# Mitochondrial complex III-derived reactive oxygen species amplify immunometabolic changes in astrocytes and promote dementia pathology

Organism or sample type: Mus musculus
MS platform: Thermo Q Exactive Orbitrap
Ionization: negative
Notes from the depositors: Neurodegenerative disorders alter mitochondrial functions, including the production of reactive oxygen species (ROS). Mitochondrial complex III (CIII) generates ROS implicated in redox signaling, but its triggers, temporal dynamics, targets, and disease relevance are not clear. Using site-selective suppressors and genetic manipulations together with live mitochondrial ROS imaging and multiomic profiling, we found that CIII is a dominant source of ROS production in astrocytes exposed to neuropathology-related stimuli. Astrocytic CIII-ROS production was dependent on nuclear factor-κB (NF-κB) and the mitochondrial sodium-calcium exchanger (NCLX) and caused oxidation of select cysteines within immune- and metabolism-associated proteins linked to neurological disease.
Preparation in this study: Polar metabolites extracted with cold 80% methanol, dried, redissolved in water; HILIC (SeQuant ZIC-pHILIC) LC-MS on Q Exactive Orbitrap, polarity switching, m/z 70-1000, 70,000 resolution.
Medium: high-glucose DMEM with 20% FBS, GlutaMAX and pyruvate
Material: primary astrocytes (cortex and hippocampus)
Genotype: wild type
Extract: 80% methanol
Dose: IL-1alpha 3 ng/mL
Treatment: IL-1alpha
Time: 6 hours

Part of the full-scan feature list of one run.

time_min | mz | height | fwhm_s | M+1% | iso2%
14.69 | 481.977 | 7.7e5 | 17 | 11 | 4
14.69 | 563.967 | 4.6e5 | 17 | 18 | 10
14.69 | 251.469 | 3.8e5 | 15 | 18 | -
14.75 | 294.993 | 6.7e5 | 23 | - | -
14.75 | 191.012 | 4.0e5 | 10 | 7 | -
14.77 | 87.009 | 5.9e5 | 363 | - | -
14.79 | 191.020 | 5.3e7 | 28 | 7 | 1
14.79 | 111.009 | 1.7e6 | 28 | 6 | -
14.81 | 273.010 | 1.1e6 | 18 | 13 | 14
14.81 | 168.999 | 4.0e5 | 17 | 10 | 14
14.84 | 338.988 | 5.2e5 | 33 | 8 | -
14.86 | 129.019 | 1.9e6 | 9 | 6 | -
14.86 | 191.010 | 4.2e5 | 17 | - | -
14.88 | 173.009 | 4.8e6 | 14 | 7 | 1
14.88 | 124.040 | 9.5e5 | 262 | - | -
15.03 | 159.114 | 4.6e5 | 23 | 10 | -
15.07 | 216.928 | 4.9e5 | 91 | - | -
15.12 | 96.969 | 4.3e6 | 21 | - | -
15.16 | 194.946 | 1.3e6 | 88 | - | -
15.18 | 176.936 | 5.2e5 | 86 | - | -
15.20 | 141.017 | 1.8e6 | 60 | - | -
15.29 | 174.947 | 9.1e5 | 46 | - | -
15.33 | 216.981 | 5.4e5 | 18 | 8 | 5
15.35 | 254.913 | 4.3e5 | 43 | - | -
15.37 | 603.974 | 3.8e5 | 17 | 26 | -
15.40 | 301.483 | 6.3e5 | 18 | 25 | -
15.42 | 271.473 | 9.3e5 | 18 | 24 | -
15.42 | 521.983 | 4.7e5 | 18 | 13 | -
15.63 | 96.970 | 3.3e6 | 8 | - | -
15.72 | 145.098 | 1.1e7 | 10 | 7 | -
15.76 | 579.026 | 1.7e6 | 15 | 18 | 5
15.78 | 306.076 | 4.0e5 | 109 | 12 | -
15.78 | 265.057 | 3.7e5 | 25 | - | -
15.88 | 141.017 | 1.7e6 | 10 | - | -
15.90 | 155.002 | 1.2e6 | 19 | - | -
16.26 | 271.081 | 5.2e5 | 27 | - | -
16.29 | 173.104 | 9.3e6 | 24 | 7 | -
16.29 | 155.002 | 1.2e6 | 11 | - | -
16.29 | 255.107 | 4.8e5 | 29 | 11 | -
16.29 | 127.015 | 4.6e5 | 167 | - | -
16.31 | 131.082 | 7.7e5 | 24 | - | -
16.33 | 172.958 | 6.4e5 | 67 | - | -
16.39 | 208.934 | 4.8e5 | 69 | - | -
16.86 | 320.062 | 6.7e6 | 16 | 12 | 2
16.86 | 302.051 | 1.9e6 | 16 | 13 | 2
16.93 | 155.002 | 1.1e6 | 13 | - | -
16.97 | 134.895 | 4.7e5 | 87 | - | -
17.01 | 116.928 | 2.5e6 | 89 | - | -
17.12 | 194.906 | 3.9e6 | 85 | - | -
17.12 | 195.906 | 6.5e5 | 85 | 8 | -
17.12 | 272.883 | 6.0e5 | 61 | - | -
17.17 | 155.002 | 1.2e6 | 14 | - | -
17.28 | 141.017 | 2.2e6 | 86 | - | -
17.36 | 178.973 | 5.7e5 | 175 | - | -
